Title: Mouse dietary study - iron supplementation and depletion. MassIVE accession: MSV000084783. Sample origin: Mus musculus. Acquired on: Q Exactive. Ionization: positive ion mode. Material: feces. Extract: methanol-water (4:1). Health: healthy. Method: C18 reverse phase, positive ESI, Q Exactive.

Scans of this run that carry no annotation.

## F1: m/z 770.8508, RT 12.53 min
"mz","Relative intensity"
"90.9772","38"
"158.9643","54"
"226.9517","100"
"294.9396","5"
"362.9263","22"
"430.9149","12"

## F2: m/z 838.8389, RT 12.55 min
"mz","Relative intensity"
"90.9772","31"
"91.9213","1"
"158.9642","45"
"226.9516","100"
"294.9396","6"
"362.9267","26"
"430.9134","21"
"498.9005","2"

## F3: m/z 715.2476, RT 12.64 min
"mz","Relative intensity"
"90.9774","3"
"142.9389","14"
"164.9207","100"
"232.9081","54"
"277.7674","1"
"300.8949","7"
"418.8427","1"
"511.2812","3"
"579.2744","1"
"579.5099","3"
"623.1722","1"
"647.2546","2"
"665.4953","1"
"710.5325","1"

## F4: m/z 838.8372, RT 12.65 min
"mz","Relative intensity"
"90.9773","28"
"91.9214","2"
"158.9643","45"
"226.9516","100"
"294.9399","6"
"362.9267","24"
"427.1270","1"
"430.9146","19"
"498.9008","2"

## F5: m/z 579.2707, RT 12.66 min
"mz","Relative intensity"
"95.0860","1"
"142.9388","17"
"164.9207","100"
"511.2900","2"

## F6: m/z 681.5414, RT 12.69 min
"mz","Relative intensity"
"81.0704","2"
"137.0588","3"
"165.0894","3"
"235.1309","16"
"242.7765","2"
"245.1869","9"
"275.2003","2"
"289.2125","4"
"317.2090","26"
"331.2248","24"
"388.2959","5"
"402.3117","6"
"469.3652","3"
"496.2684","3"
"559.7711","2"
"651.6562","4"
"681.5446","100"

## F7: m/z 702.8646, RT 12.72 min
"mz","Relative intensity"
"90.9772","40"
"158.9642","54"
"226.9517","100"
"294.9390","6"
"362.9265","20"
"430.9149","4"

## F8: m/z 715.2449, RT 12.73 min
"mz","Relative intensity"
"90.9772","2"
"142.9388","15"
"164.9207","100"
"210.9254","1"
"232.9080","51"
"300.8958","7"
"511.2796","1"
"647.2554","2"

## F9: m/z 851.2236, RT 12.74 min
"mz","Relative intensity"
"88.9718","1"
"90.9773","8"
"109.1012","2"
"126.1443","1"
"142.9386","12"
"158.9641","6"
"164.9207","100"
"226.9520","4"
"232.9080","80"
"300.8615","2"
"300.8954","35"
"368.8817","11"
"436.8706","3"
"589.7938","1"
"647.2594","8"
"824.8730","1"

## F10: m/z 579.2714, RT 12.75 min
"mz","Relative intensity"
"142.9387","21"
"164.9207","100"
"468.3558","1"

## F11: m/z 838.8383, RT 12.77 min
"mz","Relative intensity"
"90.9773","32"
"158.9642","42"
"214.7731","1"
"226.9517","100"
"226.9747","2"
"294.9393","6"
"362.9267","27"
"430.9147","19"
"498.8997","2"
"806.2319","1"

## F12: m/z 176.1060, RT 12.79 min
"mz","Relative intensity"
"82.0532","7"
"93.0453","4"
"94.0531","15"
"95.0609","4"
"96.0450","1"
"108.0687","5"
"109.0401","3"
"120.0561","1"
"134.0715","46"
"135.0793","100"
"136.0745","3"
"136.0868","1"
"149.0823","2"
"153.0898","4"
"161.0823","1"
"176.1058","40"
